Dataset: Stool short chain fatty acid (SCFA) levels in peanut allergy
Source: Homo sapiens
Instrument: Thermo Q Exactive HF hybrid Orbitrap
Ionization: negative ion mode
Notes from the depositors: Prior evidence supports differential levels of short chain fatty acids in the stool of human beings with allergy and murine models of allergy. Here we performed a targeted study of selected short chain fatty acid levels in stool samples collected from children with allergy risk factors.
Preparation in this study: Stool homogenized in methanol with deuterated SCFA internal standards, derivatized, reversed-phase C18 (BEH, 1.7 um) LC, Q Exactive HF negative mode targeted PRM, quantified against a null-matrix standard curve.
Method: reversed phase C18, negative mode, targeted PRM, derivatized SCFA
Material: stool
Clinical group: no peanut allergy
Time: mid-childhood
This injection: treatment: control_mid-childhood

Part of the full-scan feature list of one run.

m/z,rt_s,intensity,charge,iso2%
241.1207,569,1.2e4,-,-
265.0945,569,1.2e4,-,-
166.0726,569,1.0e4,-,-
298.1564,569,3.0e4,-,-
208.9341,569,1.8e4,-,-
241.8824,569,1.6e4,-,-
275.9061,569,1.0e4,-,-
362.9413,569,1.1e4,-,-
217.9278,570,1.2e4,-,-
213.1037,570,1.4e4,-,-
173.0655,570,1.4e4,-,-
215.9299,570,1.3e4,-,-
187.0732,570,2.3e4,-,-
287.0899,570,1.7e4,-,-
197.0464,570,1.4e4,-,-
335.1378,570,1.3e4,-,-
178.0808,570,1.2e4,-,-
280.1053,570,1.2e4,-,-
252.1104,570,1.2e4,-,-
185.0564,570,1.0e4,-,-
265.8510,570,1.5e4,-,-
328.9038,570,1.3e4,-,-
167.8359,571,4.3e4,-,-
169.8328,571,3.7e4,-,-
257.8191,571,3.1e4,-,-
342.2134,571,1.4e4,-,-
234.1579,571,1.3e4,-,-
267.8480,571,1.0e4,-,-
205.9368,571,5.0e4,-,-
171.8313,571,1.3e4,-,-
399.0673,571,1.0e4,-,-
367.0564,572,2.4e4,-,-
240.9108,572,1.7e4,-,-
202.1094,572,1.1e4,-,-
204.9423,572,1.0e4,-,-
261.0993,573,1.1e4,-,-
253.1207,573,1.2e4,-,-
275.8798,573,1.4e4,-,-
151.0697,573,1.2e4,-,-
294.8702,573,1.1e4,-,-
276.1101,574,1.9e4,-,-
208.0626,574,1.9e4,-,-
212.0672,574,1.8e4,-,-
227.0936,574,1.7e4,-,-
202.0618,574,1.6e4,-,-
176.0934,574,1.5e4,-,-
184.0510,574,1.4e4,-,-
225.0993,574,1.4e4,-,-
254.1160,574,1.4e4,-,-
250.0845,574,1.4e4,-,-
217.0920,574,1.3e4,-,-
194.0930,574,1.3e4,-,-
233.9846,574,1.3e4,-,-
306.1111,574,1.3e4,-,-
292.1055,574,1.3e4,-,-
220.0725,574,1.2e4,-,-
181.0612,574,1.2e4,-,-
316.1164,574,1.2e4,-,-
314.1374,574,1.2e4,-,-
245.1042,574,1.2e4,-,-
266.0896,574,1.1e4,-,-
315.1213,574,1.1e4,-,-
161.0544,574,1.1e4,-,-
292.0954,574,1.1e4,-,-
219.0996,574,1.1e4,-,-
205.0839,574,1.0e4,-,-
155.0565,574,1.1e4,-,-
205.9365,575,5.8e4,-,-
199.9208,575,1.2e4,-,-
172.9406,575,1.1e4,-,-
189.9223,575,1.1e4,-,-
197.0755,575,1.4e4,-,-
208.9606,575,1.2e4,-,-
205.0089,575,1.1e4,-,-
213.0547,576,1.7e4,-,-
162.8925,576,1.5e4,-,-
326.9036,576,1.4e4,-,-
351.0087,576,1.6e4,-,-
154.9227,576,1.6e4,-,-
210.9995,576,1.1e4,-,-
154.9272,576,1.6e4,-,-
168.9885,576,1.5e4,-,-
176.9514,576,1.4e4,-,-
187.0731,577,2.7e4,-,-
384.9357,577,2.5e4,-,-
300.1215,577,2.3e4,-,-
326.1374,577,1.7e4,-,-
187.9412,577,1.5e4,-,-
391.0014,577,1.8e4,-,-
176.9973,577,1.6e4,-,-
363.9881,577,5.5e4,-,-
339.0478,577,4.9e4,-,-
385.0537,577,4.9e4,-,-
308.1184,577,4.2e4,-,-
378.9187,577,3.4e4,-,-
348.0407,577,3.0e4,-,-
196.1166,577,2.7e4,-,-
339.2000,577,2.3e4,-,-
198.9358,577,2.1e4,-,-
227.9665,577,1.7e4,-,-
271.1495,578,6.3e4,-,-
346.0424,578,4.0e4,-,-
343.0436,578,3.4e4,-,-
331.0195,578,3.4e4,-,-
340.0088,578,3.3e4,-,-
365.9848,578,2.8e4,-,-
190.0140,578,2.5e4,-,-
278.0935,578,2.5e4,-,-
357.0589,578,6.4e4,-,-
337.0216,578,5.2e4,-,-
373.0105,578,3.8e4,-,-
387.0264,578,2.4e4,-,-
194.9881,578,2.1e4,-,-
369.0809,578,1.5e4,-,-
195.0881,579,6.2e4,-,-
202.0384,579,4.1e4,-,-
206.0567,579,3.8e4,-,-
380.0511,579,3.6e4,-,-
228.0993,579,3.3e4,-,-
186.0433,579,3.0e4,-,-
358.9950,579,3.0e4,-,-
284.0902,579,2.9e4,-,-
294.8700,579,2.4e4,-,-
272.0806,579,3.8e4,-,-
339.0192,579,3.3e4,-,-
374.0168,579,3.2e4,-,-
188.0226,579,3.1e4,-,-
354.1060,579,1.6e4,-,-
282.1109,579,6.3e4,-,-
257.1156,579,6.1e4,-,-
227.0685,579,6.1e4,-,-
235.0836,579,5.9e4,-,-
285.1107,579,5.9e4,-,-
252.1000,579,5.8e4,-,-
182.0465,579,5.7e4,-,-
268.0954,579,5.4e4,-,-
247.0945,579,5.3e4,-,-
224.0937,579,5.3e4,-,-
162.0300,579,5.2e4,-,-
269.1157,579,5.1e4,-,-
151.0115,579,5.0e4,-,-
289.1056,579,4.8e4,-,-
274.0942,579,4.7e4,-,-
197.0675,579,4.6e4,-,-
157.0609,579,4.5e4,-,-
264.1003,579,4.4e4,-,-
211.0834,579,4.3e4,-,-
247.0834,579,4.3e4,-,-
242.0677,579,4.0e4,-,-
278.1158,579,4.0e4,-,-
284.1266,579,3.9e4,-,-
158.0544,579,3.9e4,-,-
250.9265,579,3.9e4,-,-
208.0836,579,3.9e4,-,-
321.1218,579,3.9e4,-,-
190.0383,579,3.9e4,-,-
167.0454,579,3.8e4,-,-
252.0890,579,3.7e4,-,-
195.0671,579,3.5e4,-,-
308.1267,579,3.3e4,-,-
165.0490,579,3.2e4,-,-
176.0934,579,3.2e4,-,-
265.0844,579,3.2e4,-,-
222.0882,579,3.2e4,-,-
183.0516,579,3.1e4,-,-
206.1043,579,2.9e4,-,-
265.0944,579,2.8e4,-,-
320.1265,579,2.8e4,-,-
234.9116,579,2.7e4,-,-
351.1325,579,2.4e4,-,-
167.0354,579,2.2e4,-,-
154.0401,579,2.1e4,-,-
185.0569,579,1.8e4,-,-
192.0772,580,6.1e4,-,-
212.0573,580,6.0e4,-,-
270.1108,580,5.9e4,-,-
296.1265,580,5.8e4,-,-
189.0412,580,5.6e4,-,-
238.0843,580,5.5e4,-,-
215.0571,580,5.4e4,-,-
237.0992,580,5.4e4,-,-
256.0839,580,5.4e4,-,-
229.0731,580,5.3e4,-,-
174.0414,580,5.2e4,-,-
169.0610,580,5.0e4,-,-
210.0880,580,5.0e4,-,-
180.0407,580,4.9e4,-,-
186.0666,580,4.9e4,-,-
251.1052,580,4.8e4,-,-
266.1160,580,4.8e4,-,-
215.0683,580,4.8e4,-,-
222.0781,580,4.6e4,-,-
325.1167,580,4.6e4,-,-
257.0793,580,4.6e4,-,-
153.0660,580,4.5e4,-,-
226.0841,580,4.4e4,-,-
309.1220,580,4.4e4,-,-
301.1056,580,4.4e4,-,-
245.0791,580,4.4e4,-,-
181.0512,580,4.3e4,-,-
188.0823,580,4.3e4,-,-
249.0992,580,4.1e4,-,-
173.0559,580,4.0e4,-,-
204.0521,580,3.9e4,-,-
274.1059,580,3.9e4,-,-
300.1216,580,3.9e4,-,-
194.0678,580,3.9e4,-,-
254.1047,580,3.7e4,-,-
153.0296,580,3.7e4,-,-
310.1061,580,3.6e4,-,-
208.0624,580,3.5e4,-,-
224.0575,580,3.4e4,-,-
256.0952,580,3.4e4,-,-
184.0510,580,3.4e4,-,-
306.1109,580,3.3e4,-,-
281.1157,580,3.3e4,-,-
240.1001,580,3.2e4,-,-
258.1108,580,3.1e4,-,-
227.0935,580,3.1e4,-,-
299.1263,580,3.0e4,-,-
316.1163,580,3.0e4,-,-
198.0879,580,2.9e4,-,-
269.0794,580,2.9e4,-,-
170.0716,580,2.9e4,-,-
209.1040,580,2.9e4,-,-
197.0463,580,2.8e4,-,-
264.1101,580,2.8e4,-,-
219.0998,580,2.8e4,-,-
339.1324,580,2.7e4,-,-
192.0520,580,2.7e4,-,-
186.0414,580,2.5e4,-,-
309.1107,580,2.4e4,-,-
174.0300,580,2.3e4,-,-
234.0632,580,2.2e4,-,-
268.0843,580,2.2e4,-,-
192.0408,580,2.0e4,-,-
294.9534,580,3.7e4,-,-
329.2335,580,2.9e4,-,-
190.0140,580,2.8e4,-,-
163.9073,580,2.6e4,-,-
196.8846,580,2.2e4,-,-
355.1010,580,2.1e4,-,-
214.8323,581,3.8e4,-,-
156.0406,581,3.0e4,-,-
189.9309,581,2.7e4,-,-
241.1227,581,2.3e4,-,-
150.9459,581,2.1e4,-,-
393.1722,581,1.5e4,-,-
289.9368,581,1.3e4,-,-
207.9339,581,3.4e4,-,-
194.0929,581,2.4e4,-,-
292.8724,581,1.6e4,-,-
229.9372,581,1.3e4,-,-
368.8897,581,1.1e4,-,-
266.1307,582,1.9e4,-,-
159.9810,582,1.9e4,-,-
186.0514,582,1.5e4,-,-
251.9951,582,1.3e4,-,-
256.0726,582,2.9e4,-,-
217.8652,582,1.8e4,-,-
189.9214,582,1.1e4,-,-
226.9946,582,1.1e4,-,-
182.9210,582,1.9e4,-,-
154.8976,582,1.6e4,-,-
174.9144,582,1.1e4,-,-
239.1898,583,5.9e4,-,-
371.9011,583,2.5e4,-,-
160.8918,583,1.2e4,-,-
215.8681,583,2.9e4,-,-
227.1286,583,2.0e4,-,-
262.9118,583,1.7e4,-,-
179.9355,583,1.4e4,-,-
275.1264,584,1.8e4,-,-
236.0941,584,1.7e4,-,-
327.1325,584,1.6e4,-,-
199.0811,584,1.5e4,-,-
217.1091,584,1.5e4,-,-
330.1323,584,1.5e4,-,-
175.0982,584,1.3e4,-,-
266.0897,584,1.2e4,-,-
197.9748,584,1.2e4,-,-
221.9025,584,2.1e4,-,-
353.8961,584,1.5e4,-,-
326.9037,584,1.5e4,-,-
205.9367,584,5.3e4,-,-
210.9996,584,1.1e4,-,-
254.0794,585,1.5e4,-,-
294.8702,585,1.3e4,-,-
179.0648,585,1.2e4,-,-
265.1209,585,1.4e4,-,-
208.9340,585,1.2e4,-,-
437.2759,586,1.3e4,-,-
302.1008,586,1.8e4,-,-
293.1271,586,1.7e4,-,-
271.1315,586,1.6e4,-,-
328.1166,586,1.6e4,-,-
337.1170,586,1.5e4,-,-
175.0254,586,1.4e4,-,-
161.0348,586,1.4e4,-,-
249.1104,586,1.3e4,-,-
290.1162,586,1.3e4,-,-
330.1322,586,1.3e4,-,-
342.1321,586,1.3e4,-,-
194.0759,586,1.3e4,-,-
191.0762,586,1.2e4,-,-
209.0038,586,1.1e4,-,-
320.1266,586,1.1e4,-,-
154.9227,586,1.3e4,-,-
274.1060,587,2.0e4,-,-
288.1216,587,1.5e4,-,-
209.1040,587,1.5e4,-,-
252.1104,587,1.4e4,-,-
286.0949,587,1.4e4,-,-
229.0920,587,1.4e4,-,-
153.0409,587,1.3e4,-,-
276.1000,587,1.2e4,-,-
368.8896,587,1.1e4,-,-
174.9145,587,1.1e4,-,-
247.0009,588,1.5e4,-,-
186.9334,588,1.0e4,-,-
326.9886,588,1.3e4,-,-
199.8045,588,1.9e4,-,-
168.9886,588,1.3e4,-,-
296.0903,588,1.2e4,-,-
175.0254,588,1.1e4,-,-
333.1221,588,1.1e4,-,-
284.0902,588,1.8e4,-,-
171.0305,588,1.5e4,-,-
311.1376,588,1.5e4,-,-
184.0510,588,1.4e4,-,-
206.0759,588,1.3e4,-,-
306.1213,588,1.2e4,-,-
241.0498,588,1.2e4,-,-
179.0648,588,1.2e4,-,-
174.0495,588,1.2e4,-,-
199.0813,588,1.1e4,-,-
280.1052,589,1.5e4,-,-
226.9946,589,1.3e4,-,-
208.9337,589,1.2e4,-,-
151.0391,589,1.0e4,-,-
318.0921,589,1.4e4,-,-
279.0073,590,3.3e4,-,-
197.0464,590,1.2e4,-,-
241.1205,590,1.9e4,-,-
353.1483,590,1.3e4,-,-
162.8925,590,1.2e4,-,-
208.9326,590,1.1e4,-,-
174.9966,590,1.1e4,-,-
338.1374,590,1.1e4,-,-
167.8359,590,3.9e4,-,-
393.1723,590,1.4e4,-,-
252.9034,590,1.3e4,-,-
276.9916,590,1.2e4,-,-
289.9369,590,1.2e4,-,-
204.9342,591,1.6e4,-,-
199.9208,591,1.2e4,-,-
232.9316,591,2.2e4,-,-
185.0569,591,1.4e4,-,-
208.9338,591,1.4e4,-,-
174.9142,591,1.1e4,-,-
325.0130,591,1.0e4,-,-
209.8333,592,2.3e4,-,-
251.9951,592,1.0e4,-,-
192.0408,592,2.5e4,-,-
292.0955,592,2.3e4,-,-
245.1043,592,1.9e4,-,-
219.0520,592,1.7e4,-,-
261.0993,592,1.7e4,-,-
153.0409,592,1.7e4,-,-
215.0761,592,1.7e4,-,-
205.0839,592,1.6e4,-,-
311.1376,592,1.6e4,-,-
224.0575,592,1.6e4,-,-
199.0985,592,1.6e4,-,-
241.0497,592,1.5e4,-,-
179.0648,592,1.5e4,-,-
254.0793,592,1.5e4,-,-
260.9960,592,1.4e4,-,-
184.0510,592,1.4e4,-,-
224.0675,592,1.3e4,-,-
233.0872,592,1.3e4,-,-
154.9415,592,1.2e4,-,-
326.9885,592,1.2e4,-,-
156.0307,592,1.2e4,-,-
237.9302,592,1.2e4,-,-
241.0730,593,1.2e4,-,-
337.1170,593,1.4e4,-,-
265.1208,593,1.2e4,-,-
187.0733,594,4.0e4,-,-
276.1102,594,3.3e4,-,-
266.0896,594,1.8e4,-,-
351.1326,594,1.8e4,-,-
288.1216,594,1.8e4,-,-
234.0631,594,1.7e4,-,-
311.1265,594,1.6e4,-,-
241.0943,594,1.6e4,-,-
284.0902,594,1.5e4,-,-
353.1483,594,1.5e4,-,-
272.0902,594,1.5e4,-,-
242.0792,594,1.5e4,-,-
